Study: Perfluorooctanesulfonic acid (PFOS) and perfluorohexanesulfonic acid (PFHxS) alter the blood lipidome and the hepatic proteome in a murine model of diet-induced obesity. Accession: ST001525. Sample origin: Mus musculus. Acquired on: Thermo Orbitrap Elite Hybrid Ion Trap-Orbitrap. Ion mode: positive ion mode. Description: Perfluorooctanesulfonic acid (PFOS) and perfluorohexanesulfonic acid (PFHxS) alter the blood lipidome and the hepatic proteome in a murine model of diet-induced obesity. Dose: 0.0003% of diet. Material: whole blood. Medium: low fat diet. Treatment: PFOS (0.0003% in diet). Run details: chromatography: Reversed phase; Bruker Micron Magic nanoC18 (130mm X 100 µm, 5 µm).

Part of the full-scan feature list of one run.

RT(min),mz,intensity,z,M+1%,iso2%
49.69,369.122,1.2e5,1,15,-
49.69,374.097,1.1e5,-,-,-
49.69,400.379,6.4e4,1,35,-
49.69,399.005,6.0e4,1,25,-
49.69,566.071,3.4e4,-,-,-
49.69,374.079,3.3e4,-,-,-
49.69,449.096,2.6e4,-,-,-
49.69,403.963,2.2e4,-,-,-
49.75,741.195,8.6e6,1,74,59
49.75,889.232,4.3e6,1,89,74
49.75,519.139,3.0e6,1,40,20
49.75,725.163,1.5e6,1,56,39
49.75,373.081,1.4e5,-,-,-
49.75,549.021,9.1e4,-,-,-
49.75,1042.264,7.9e4,1,48,-
49.75,522.118,6.6e4,-,-,-
49.75,877.197,6.0e4,-,-,-
49.75,382.044,5.9e4,-,-,-
49.75,523.132,4.2e4,1,30,-
49.75,413.058,4.0e4,1,43,-
49.75,433.046,3.8e4,1,30,-
49.75,460.951,3.6e4,1,34,31
49.75,491.036,2.7e4,-,-,-
49.75,1336.343,2.4e4,1,65,50
49.75,1192.301,2.2e4,-,-,-
49.82,353.344,1.4e5,1,9,-
49.82,477.000,5.5e4,-,-,-
49.82,489.092,4.0e4,-,-,-
49.95,1111.287,9.2e5,1,104,100
49.95,1037.268,5.6e5,1,97,84
49.95,563.074,4.0e5,1,41,26
49.95,1185.306,3.9e5,1,107,106
49.95,873.200,3.7e5,1,77,56
49.95,637.092,1.5e5,1,49,32
49.95,447.100,1.3e5,-,-,-
49.95,1259.324,1.2e5,1,116,109
49.95,653.124,1.2e5,1,50,30
49.95,799.181,1.1e5,1,61,46
49.95,506.088,6.4e4,-,-,-
49.95,711.110,5.4e4,1,60,47
49.95,507.084,5.1e4,-,-,-
49.95,523.114,5.0e4,1,31,-
49.95,1095.256,4.7e4,1,94,61
49.95,550.022,4.7e4,-,-,-
49.95,1022.238,4.3e4,1,55,35
49.95,551.018,3.2e4,-,-,-
49.95,785.130,3.0e4,1,68,34
49.95,1299.317,3.0e4,1,108,101
49.95,534.969,2.8e4,-,-,-
49.95,669.154,2.7e4,-,-,-
49.95,878.197,2.5e4,-,-,-
49.95,788.179,2.3e4,-,-,-
49.95,670.155,2.2e4,-,-,-
50.01,577.126,4.3e6,1,52,31
50.01,593.158,3.4e6,1,52,31
50.01,929.224,1.6e6,1,81,61
50.01,815.212,5.9e5,1,73,54
50.01,651.144,5.2e5,1,55,31
50.01,1003.242,4.5e5,1,83,-
50.01,531.407,4.0e5,1,30,5
50.01,924.268,4.0e5,1,84,72
50.01,1151.279,2.3e5,1,101,99
50.01,521.118,2.0e5,-,-,-
50.01,1006.241,1.9e5,-,-,-
50.01,579.106,1.4e5,1,47,29
50.01,857.203,1.2e5,1,53,-
50.01,1226.299,1.1e5,1,85,60
50.01,1077.261,9.8e4,1,101,-
50.01,1225.298,9.2e4,-,-,-
50.01,668.175,6.7e4,1,66,-
50.01,727.143,6.3e4,1,74,50
50.01,767.135,5.2e4,1,75,47
50.01,623.040,4.7e4,1,51,-
50.01,801.160,4.5e4,-,-,-
50.01,767.172,3.9e4,-,-,-
50.01,569.384,3.8e4,1,32,-
50.01,1021.237,3.2e4,-,-,-
50.01,547.402,2.8e4,-,-,-
50.01,639.072,2.8e4,-,-,-
50.01,565.054,2.8e4,-,-,-
50.01,803.158,2.3e4,-,-,-
50.01,652.194,2.1e4,-,-,-
50.01,713.090,2.1e4,-,-,-
50.07,639.628,7.2e4,-,-,-
50.07,709.165,2.7e4,-,-,-
50.07,593.597,2.4e4,-,-,-
50.07,913.192,2.3e4,1,68,43
50.14,401.341,8.6e4,1,27,-
50.27,640.631,3.6e4,-,-,-
50.27,768.172,2.2e4,-,-,-
50.34,445.120,1.3e7,1,44,26
50.34,449.114,1.5e5,1,17,-
50.48,467.102,9.6e6,1,43,23
50.48,615.139,2.9e6,1,51,29
50.48,1005.241,3.6e5,-,-,-
50.48,601.178,2.6e5,1,43,24
50.48,906.257,2.2e5,1,69,61
50.48,855.205,2.1e5,1,74,-
50.48,1007.240,1.1e5,1,39,19
50.48,471.095,1.1e5,1,19,-
